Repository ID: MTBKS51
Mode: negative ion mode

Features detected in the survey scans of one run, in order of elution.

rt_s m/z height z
831 172.832 3.4e1 -
832 159.868 7.9e0 -
832 219.848 4.1e0 -
832 494.106 4.1e0 -
833 136.888 2.9e1 -
833 406.265 1.3e1 -
834 112.982 1.7e1 -
834 208.823 1.1e1 -
835 353.197 1.6e1 -
835 397.210 6.4e0 -
835 387.789 3.0e0 -
835 637.135 1.3e1 -
836 199.796 6.1e0 -
836 127.874 5.1e0 -
837 136.893 2.6e1 -
837 164.835 9.1e0 -
838 118.896 6.1e0 -
839 405.270 3.5e1 -
839 300.878 4.1e0 -
839 197.854 9.1e0 -
840 293.177 1.5e1 -
840 216.849 1.3e1 -
840 162.845 1.1e1 -
840 125.874 1.0e1 -
841 102.933 1.0e1 -
841 120.898 6.1e0 -
842 160.847 1.0e1 -
842 172.833 2.8e1 -
842 137.010 2.0e1 -
843 144.923 1.4e1 -
843 714.173 7.1e0 -
843 263.165 6.1e0 -
843 172.872 5.8e0 -
844 485.280 3.3e1 -
844 353.202 1.2e1 -
844 113.927 1.0e1 -
845 168.839 3.1e1 -
845 405.265 3.7e1 -
845 112.986 1.4e1 -
845 300.873 6.1e0 -
846 118.933 9.1e0 -
847 129.925 3.0e0 -
847 157.926 3.1e0 -
848 210.815 1.1e1 -
848 200.851 1.8e1 -
849 101.930 1.4e1 -
849 123.900 8.1e0 -
849 189.855 8.1e0 -
851 405.268 3.4e1 -
851 486.269 7.1e0 -
851 270.855 6.1e0 -
852 172.829 3.3e1 -
852 199.851 2.8e1 -
852 353.197 1.1e1 -
852 184.858 8.1e0 -
852 183.008 5.1e0 -
852 429.807 5.1e0 -
853 174.829 1.7e1 -
853 123.903 1.0e1 -
853 757.555 5.1e0 -
853 163.866 7.1e0 -
854 485.283 3.1e1 -
854 183.857 8.1e0 -
855 970.418 5.1e0 -
855 306.753 5.1e0 -
856 160.845 7.1e0 -
856 167.866 4.1e0 -
857 208.823 8.8e0 -
857 189.858 1.2e1 -
858 159.870 1.4e1 -
858 162.845 9.1e0 -
859 200.853 2.3e1 -
859 118.924 1.6e1 -
859 707.465 7.1e0 -
859 684.458 7.1e0 -
860 102.932 1.5e1 -
860 709.466 1.1e1 -
860 201.850 9.8e0 -
861 263.158 9.1e0 -
862 125.928 2.8e1 -
862 293.177 2.0e1 -
863 136.893 2.9e1 -
863 216.855 1.4e1 -
863 925.204 1.2e1 -
864 353.204 1.2e1 -
864 308.747 8.1e0 -
865 113.927 1.5e1 -
865 925.231 8.1e0 -
865 172.831 3.0e1 -
865 216.851 1.5e1 -
866 199.853 2.8e1 -
866 200.856 2.2e1 -
866 197.854 8.1e0 -
866 195.816 1.0e1 -
866 159.869 7.1e0 -
867 714.175 9.1e0 -
867 125.931 1.8e1 -
867 102.931 9.1e0 -
868 208.829 1.5e1 -
868 174.869 1.2e1 -
868 123.903 1.1e1 -
869 321.213 1.3e1 -
869 102.937 1.1e1 -
869 174.862 2.0e1 -
869 180.860 1.0e1 -
869 407.253 9.1e0 -
869 638.149 6.1e0 -
870 114.937 1.8e1 -
870 112.986 1.6e1 -
870 683.452 1.7e1 -
871 172.832 3.2e1 -
871 136.889 2.8e1 -
871 637.132 1.0e1 -
871 176.854 9.1e0 -
871 135.895 8.1e0 -
871 199.851 3.2e1 -
871 161.871 1.0e1 -
872 197.853 8.9e0 -
874 144.922 2.2e1 -
874 174.832 1.7e1 -
874 112.983 1.6e1 -
874 114.934 1.7e1 -
876 216.852 1.4e1 -
876 655.417 3.4e1 1
876 168.838 2.9e1 -
877 118.920 1.7e1 -
877 160.842 8.1e0 -
878 184.863 1.2e1 -
878 183.857 9.2e0 -
878 655.400 3.7e1 -
878 713.163 1.7e1 -
879 197.849 1.1e1 -
880 168.840 2.7e1 -
880 421.219 2.5e1 -
880 681.472 1.1e1 -
880 182.901 6.1e0 -
881 210.824 9.1e0 -
882 170.831 2.8e1 -
882 102.932 1.5e1 -
882 161.861 1.2e1 -
882 162.841 1.1e1 -
882 465.316 1.0e1 -
882 101.930 1.9e1 -
882 104.929 8.1e0 -
884 180.863 7.1e0 -
884 339.201 1.1e1 -
885 234.815 2.1e1 -
885 326.187 1.4e1 -
885 102.937 1.3e1 -
885 118.902 1.3e1 -
885 197.853 1.0e1 -
885 125.900 9.1e0 -
885 113.927 1.6e1 -
885 118.926 1.2e1 -
885 132.902 7.6e0 -
886 118.921 1.5e1 -
886 120.902 5.9e0 -
887 168.840 2.3e1 -
887 201.856 9.1e0 -
887 137.009 2.1e1 -
888 197.807 1.1e1 -
888 637.131 1.1e1 -
888 172.828 1.8e1 -
888 135.893 1.1e1 -
888 195.815 9.4e0 -
889 114.932 2.3e1 -
889 174.864 2.0e1 -
889 184.855 1.3e1 -
889 118.901 1.4e1 -
889 709.479 1.3e1 -
890 293.176 3.0e1 -
890 713.184 1.4e1 -
890 123.907 1.1e1 -
891 311.166 7.8e0 -
891 421.219 1.7e1 -
891 164.838 7.1e0 -
893 406.272 2.1e1 -
893 197.851 1.1e1 -
893 218.819 8.1e0 -
895 113.928 1.8e1 -
895 210.814 1.0e1 -
896 174.860 2.1e1 -
896 709.464 1.5e1 -
896 274.786 1.4e1 -
896 161.866 1.0e1 -
896 153.866 9.1e0 -
896 713.180 1.5e1 -
896 494.106 1.1e1 -
897 144.923 3.5e1 -
897 101.930 2.3e1 -
897 184.863 1.5e1 -
897 118.902 1.2e1 -
897 197.850 1.3e1 -
898 310.744 1.2e1 -
898 132.868 1.1e1 -
900 485.274 3.0e1 -
900 174.868 2.8e1 -
900 218.825 1.3e1 -
901 102.933 1.8e1 -
901 168.837 1.5e1 -
901 306.738 6.1e0 -
901 183.855 1.3e1 -
901 465.309 9.1e0 -
902 170.837 2.1e1 -
902 123.899 1.3e1 -
902 374.726 1.1e1 -
903 685.486 1.7e1 -
904 210.820 1.4e1 -
905 125.931 3.5e1 -
905 485.283 3.5e1 -
905 293.177 3.5e1 -
905 283.788 1.2e1 -
906 170.833 2.0e1 -
906 653.503 8.1e0 -
906 341.714 8.1e0 -
906 132.874 9.1e0 -
907 326.191 1.6e1 -
907 234.815 1.4e1 -
909 144.921 3.9e1 -
909 145.922 1.1e1 -
910 216.848 3.9e1 -
910 174.864 3.4e1 -
910 113.925 2.9e1 -
911 112.984 3.5e1 -
911 210.823 2.1e1 -
911 135.896 1.5e1 -
911 272.787 1.6e1 -
911 102.935 1.4e1 -
912 275.785 1.5e1 -
912 396.701 7.1e0 -
912 485.281 3.4e1 -
912 114.936 3.1e1 -
912 421.223 2.1e1 -
912 132.914 1.6e1 -
912 153.872 8.1e0 -
913 201.857 2.9e1 -
913 164.834 7.1e0 -
913 714.195 1.3e1 -
914 406.269 3.4e1 -
914 172.826 1.0e1 -
915 276.780 2.1e1 -
915 713.160 2.7e1 -
916 132.896 8.6e0 -
916 169.873 1.4e1 -
916 406.681 9.0e0 -
916 195.817 8.1e0 -
917 118.927 2.7e1 -
917 109.937 9.0e0 -
917 709.481 2.6e1 -
918 113.923 2.7e1 -
918 135.893 1.6e1 -
918 215.851 6.1e0 -
918 197.857 1.8e1 -
918 167.866 8.8e0 -
918 490.638 6.1e0 -
919 101.928 3.3e1 -
919 136.894 3.2e1 -
919 406.265 3.2e1 -
919 263.158 1.9e1 -
920 136.892 3.8e1 -
920 485.280 3.0e1 -
920 407.263 1.6e1 -
920 714.184 1.6e1 -
921 653.502 7.1e0 -
921 201.850 2.4e1 -
921 374.712 2.3e1 -
921 154.944 7.1e0 -
922 571.351 1.2e1 -
922 457.314 3.6e1 -
922 174.866 3.4e1 -
922 112.986 2.9e1 -
922 709.482 2.5e1 -
922 118.901 1.1e1 -
923 169.881 1.4e1 -
924 118.929 2.6e1 -
924 925.221 1.9e1 -
924 695.535 1.4e1 -
924 127.933 8.1e0 -
925 234.821 2.2e1 -
925 210.822 1.8e1 -
925 458.306 1.5e1 -
925 145.918 1.1e1 -
925 579.104 6.1e0 -
925 208.822 2.5e1 -
925 585.380 2.1e1 -
926 172.870 1.1e1 -
926 169.871 8.1e0 -
926 120.902 6.7e0 -
926 101.934 3.1e1 -
926 637.148 1.2e1 -
927 451.326 1.1e1 -
927 339.199 1.0e1 -
927 412.689 7.1e0 -
927 102.931 2.1e1 -
927 681.546 1.6e1 -
927 132.869 7.1e0 -
928 183.856 1.4e1 -
928 217.858 1.2e1 -
928 214.860 1.1e1 -
928 189.855 1.0e1 -
929 713.168 3.0e1 -
929 118.928 2.0e1 -
929 681.434 1.5e1 -
929 135.894 1.5e1 -
929 308.750 2.6e1 -
929 283.786 1.6e1 -
929 754.518 1.0e1 -
930 925.227 2.2e1 -
930 343.726 1.1e1 -
930 699.445 8.1e0 -
931 138.898 7.1e0 -
932 274.788 3.1e1 -
932 397.231 9.1e0 -
932 145.923 8.9e0 -
932 201.854 2.7e1 -
932 299.781 1.3e1 -
933 485.279 2.3e1 -
933 681.477 2.1e1 -
933 293.177 3.4e1 -
933 376.710 1.1e1 -
933 492.098 9.0e0 -
934 118.927 2.7e1 -
934 714.172 1.6e1 -
934 132.921 1.0e1 -
934 709.487 2.6e1 -
934 421.223 2.2e1 -
934 512.603 1.1e1 -
935 505.203 1.3e1 -
935 174.864 2.5e1 -
935 308.747 2.1e1 -
935 284.780 1.0e1 -
935 169.881 1.0e1 -
936 628.432 1.1e1 -
936 471.313 1.0e1 -
936 683.470 2.9e1 -
937 713.167 2.2e1 -
937 289.776 9.1e0 -
937 102.933 1.9e1 -
938 201.855 2.9e1 -
938 490.614 1.1e1 -
938 135.898 1.8e1 -
938 197.859 1.5e1 -
938 494.106 1.4e1 -
938 425.266 1.0e1 -
939 381.276 3.5e1 -
939 208.828 1.7e1 -
940 325.180 3.8e1 -
940 113.926 3.5e1 -
940 569.363 1.3e1 -
941 293.172 3.4e1 -
941 234.815 2.7e1 -
941 135.894 1.5e1 -
941 141.923 1.3e1 -
942 125.925 3.1e1 -
942 217.862 1.3e1 -
942 713.197 1.9e1 -
942 236.818 1.2e1 -
943 293.177 3.7e1 -
943 162.845 8.3e0 -
943 926.243 1.7e1 -
944 485.279 2.8e1 -
944 684.466 1.5e1 -
944 925.206 2.6e1 -
944 160.847 1.0e1 -
945 283.783 1.3e1 -
945 457.302 1.2e1 -
945 144.922 3.5e1 -
946 234.815 3.1e1 -
946 197.854 1.5e1 -
947 714.171 1.7e1 -
947 123.904 1.0e1 -
947 407.266 1.7e1 -
947 707.452 1.4e1 -
947 189.856 1.2e1 -
947 408.683 7.1e0 -
948 118.900 1.5e1 -
948 397.219 1.2e1 -
948 201.856 2.6e1 -
948 492.097 1.7e1 -
948 310.739 1.4e1 -
949 713.171 2.8e1 -
950 218.828 2.9e1 -
950 358.725 9.1e0 -
950 485.275 3.1e1 -
950 135.889 1.6e1 -
951 613.391 3.6e1 -
951 403.153 1.1e1 -
951 409.270 2.3e1 -
952 114.933 3.3e1 -
952 263.160 2.4e1 -
952 102.941 1.7e1 -
953 407.271 2.3e1 -
953 299.254 1.7e1 -
953 406.673 1.2e1 -
954 217.850 1.3e1 -
954 113.926 3.9e1 -
954 308.743 1.8e1 -
954 236.813 1.7e1 -
954 126.932 9.1e0 -
955 216.851 3.5e1 -
